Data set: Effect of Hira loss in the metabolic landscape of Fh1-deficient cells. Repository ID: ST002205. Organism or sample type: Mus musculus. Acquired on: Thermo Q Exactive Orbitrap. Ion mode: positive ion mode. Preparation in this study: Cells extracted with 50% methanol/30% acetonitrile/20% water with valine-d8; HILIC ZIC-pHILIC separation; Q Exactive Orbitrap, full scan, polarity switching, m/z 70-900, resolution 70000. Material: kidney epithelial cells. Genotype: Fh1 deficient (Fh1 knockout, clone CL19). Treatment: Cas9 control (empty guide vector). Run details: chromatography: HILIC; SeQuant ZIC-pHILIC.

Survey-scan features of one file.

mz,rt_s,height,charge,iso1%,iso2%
831.193,819,2.4e5,-,-,-
106.086,819,2.0e5,-,-,-
391.284,820,4.1e5,-,-,-
705.795,820,2.5e5,-,-,-
715.059,822,3.4e5,-,-,-
779.791,823,4.1e5,-,-,-
142.948,824,3.1e5,-,-,-
229.118,824,2.5e5,-,-,-
224.185,824,2.4e5,-,-,-
90.091,825,2.3e6,-,-,-
154.086,825,2.1e5,-,-,-
285.182,825,2.0e5,-,-,-
212.059,827,2.4e5,-,-,-
164.067,829,2.1e5,-,-,-
714.975,830,5.2e5,-,-,-
714.389,830,2.8e5,-,-,-
823.929,831,2.5e5,-,-,-
706.654,832,2.9e5,-,-,-
368.257,832,2.0e5,-,-,-
714.807,833,4.9e5,-,-,-
486.280,833,3.0e5,-,-,-
144.102,834,8.2e5,-,-,-
706.224,834,7.9e5,-,-,-
823.759,834,3.3e5,-,-,-
125.107,834,3.1e5,-,-,-
715.059,834,3.0e5,-,-,-
212.069,834,2.4e5,-,-,-
635.189,836,1.3e6,1,24,-
705.937,836,7.5e5,-,-,-
464.081,836,4.1e5,-,-,-
446.083,836,3.5e5,-,-,-
332.185,836,3.2e5,-,-,-
617.947,837,1.3e6,-,-,-
659.746,837,4.1e5,-,-,-
831.027,837,3.2e5,-,-,-
133.097,837,3.0e5,-,-,-
316.161,837,2.6e5,-,-,-
618.197,838,9.6e5,-,-,-
831.110,838,4.7e5,-,-,-
372.215,838,3.7e5,-,-,-
142.050,838,2.3e5,-,-,-
659.668,838,2.2e5,-,-,-
618.072,839,1.2e6,-,-,-
156.138,839,2.9e5,-,-,-
174.992,840,4.0e5,-,-,-
618.448,840,3.7e5,-,-,-
705.795,841,2.4e5,-,-,-
250.038,843,3.2e5,-,-,-
620.071,843,2.1e5,-,-,-
188.175,844,2.3e5,-,-,-
830.944,845,2.9e5,-,-,-
199.180,845,2.7e5,-,-,-
706.081,847,6.9e5,-,-,-
831.195,847,3.4e5,-,-,-
598.067,849,9.7e5,-,-,-
422.035,849,2.6e5,-,-,-
216.631,850,2.1e6,2,24,-
123.594,850,1.2e6,-,-,-
114.091,850,1.1e6,-,-,-
706.367,850,6.3e5,-,-,-
823.427,850,3.5e5,-,-,-
405.009,850,2.9e5,-,-,-
618.573,850,2.9e5,-,-,-
190.957,850,2.8e5,-,-,-
173.092,850,2.5e5,-,-,-
212.131,850,2.4e5,-,-,-
603.023,850,2.3e5,-,-,-
290.072,850,2.1e5,-,-,-
714.388,850,2.0e5,-,-,-
618.323,851,6.9e5,-,-,-
212.063,851,2.6e5,-,-,-
432.256,851,2.5e5,-,-,-
213.094,852,1.5e6,-,-,-
414.259,852,4.8e5,-,-,-
388.196,852,2.5e5,-,-,-
617.696,853,5.2e5,-,-,-
705.795,853,2.5e5,-,-,-
190.117,853,2.3e5,-,-,-
537.166,853,2.0e5,-,-,-
97.040,856,2.8e5,-,-,-
190.050,856,2.2e5,-,-,-
277.199,856,2.0e5,-,-,-
706.510,858,6.6e5,-,-,-
779.697,858,2.6e5,-,-,-
212.111,859,4.7e5,-,-,-
154.086,859,2.3e5,-,-,-
212.058,859,2.1e5,-,-,-
714.637,860,2.5e5,-,-,-
207.065,863,2.1e5,-,-,-
239.139,864,1.2e6,-,-,-
360.047,864,3.1e5,-,-,-
212.067,864,2.3e5,-,-,-
212.121,864,2.2e5,-,-,-
275.258,865,3.3e5,-,-,-
235.154,865,2.6e5,-,-,-
88.076,867,2.2e6,-,-,-
831.110,868,2.7e5,3,78,-
256.165,871,2.0e5,-,-,-
455.080,872,4.4e5,-,-,-
617.822,873,8.7e5,-,-,-
714.807,874,3.8e5,-,-,-
618.448,874,3.7e5,-,-,-
705.795,874,2.1e5,-,-,-
136.112,875,1.8e6,-,-,-
388.254,875,3.0e5,-,-,-
212.130,875,2.5e5,-,-,-
212.081,877,1.1e6,-,-,-
212.061,877,2.4e5,-,-,-
610.183,877,2.1e5,-,-,-
714.891,877,2.0e5,-,-,-
168.113,878,3.1e5,-,-,-
188.958,878,2.5e5,-,-,-
299.162,878,2.5e5,-,-,-
831.362,878,2.1e5,-,-,-
706.510,879,4.4e5,-,-,-
262.143,879,2.4e5,-,-,-
340.189,880,2.4e5,-,-,-
234.133,880,2.0e5,-,-,-
270.148,881,1.6e6,1,13,-
213.094,881,1.5e6,-,-,-
212.112,881,6.1e5,-,-,-
129.102,881,6.1e5,-,-,-
291.640,881,3.2e5,-,-,-
151.050,881,2.5e5,-,-,-
446.167,881,2.3e5,-,-,-
315.158,882,2.4e6,1,14,3
300.194,882,8.1e5,-,-,-
169.094,882,3.5e5,-,-,-
714.557,882,3.1e5,-,-,-
336.180,882,2.9e5,-,-,-
84.081,884,8.6e5,-,-,-
399.144,884,6.8e5,-,-,-
120.102,884,2.6e5,-,-,-
148.110,884,2.6e5,-,-,-
180.102,884,2.5e5,-,-,-
620.071,884,2.3e5,-,-,-
405.172,884,2.0e5,-,-,-
383.204,884,2.0e5,-,-,-
202.108,884,2.0e5,-,-,-
157.170,885,9.0e5,-,-,-
127.086,885,3.1e5,-,-,-
125.090,885,2.9e5,-,-,-
360.914,885,2.9e5,-,-,-
285.147,885,2.7e5,-,-,-
222.170,885,2.4e5,-,-,-
823.759,885,2.2e5,-,-,-
212.174,885,2.1e5,-,-,-
406.189,886,3.5e5,-,-,-
830.946,886,3.1e5,-,-,-
422.183,886,2.2e5,-,-,-
382.200,887,9.3e5,-,-,-
243.137,887,4.6e5,-,-,-
377.941,887,4.4e5,-,-,-
212.058,887,2.4e5,-,-,-
289.139,887,2.1e5,-,-,-
213.112,887,2.0e5,-,-,-
618.072,888,9.8e5,-,-,-
714.891,888,2.8e5,-,-,-
149.023,889,9.2e5,-,-,-
155.081,889,2.5e5,-,-,-
181.097,889,2.3e5,-,-,-
618.573,889,2.3e5,-,-,-
138.066,891,2.1e5,-,-,-
74.097,892,2.3e6,-,-,-
136.112,892,2.1e6,-,-,-
74.060,892,1.3e6,-,-,-
86.060,892,1.2e6,-,-,-
113.071,892,1.1e6,-,-,-
88.112,892,8.9e5,-,-,-
128.070,892,6.9e5,-,-,-
92.071,892,6.6e5,-,-,-
618.322,892,6.6e5,-,-,-
89.071,892,5.7e5,-,-,-
135.101,892,5.4e5,-,-,-
100.076,892,4.5e5,-,-,-
126.102,892,4.4e5,-,-,-
102.091,892,4.4e5,-,-,-
149.117,892,4.1e5,-,-,-
99.055,892,3.8e5,-,-,-
136.087,892,3.6e5,-,-,-
117.066,892,3.5e5,-,-,-
91.054,892,3.1e5,-,-,-
102.055,892,3.0e5,-,-,-
122.096,892,2.6e5,-,-,-
81.017,892,2.6e5,-,-,-
106.086,892,2.5e5,-,-,-
251.175,892,2.4e5,-,-,-
100.039,892,2.2e5,-,-,-
114.055,892,2.1e5,-,-,-
212.014,892,2.1e5,-,-,-
98.983,893,3.9e5,-,-,-
205.143,893,3.9e5,-,-,-
122.081,893,3.2e5,-,-,-
617.696,894,2.8e5,-,-,-
107.070,894,2.0e5,-,-,-
212.115,895,4.3e5,-,-,-
225.134,895,2.2e5,-,-,-
170.081,895,2.0e5,-,-,-
617.947,896,1.2e6,-,-,-
578.273,898,2.1e5,-,-,-
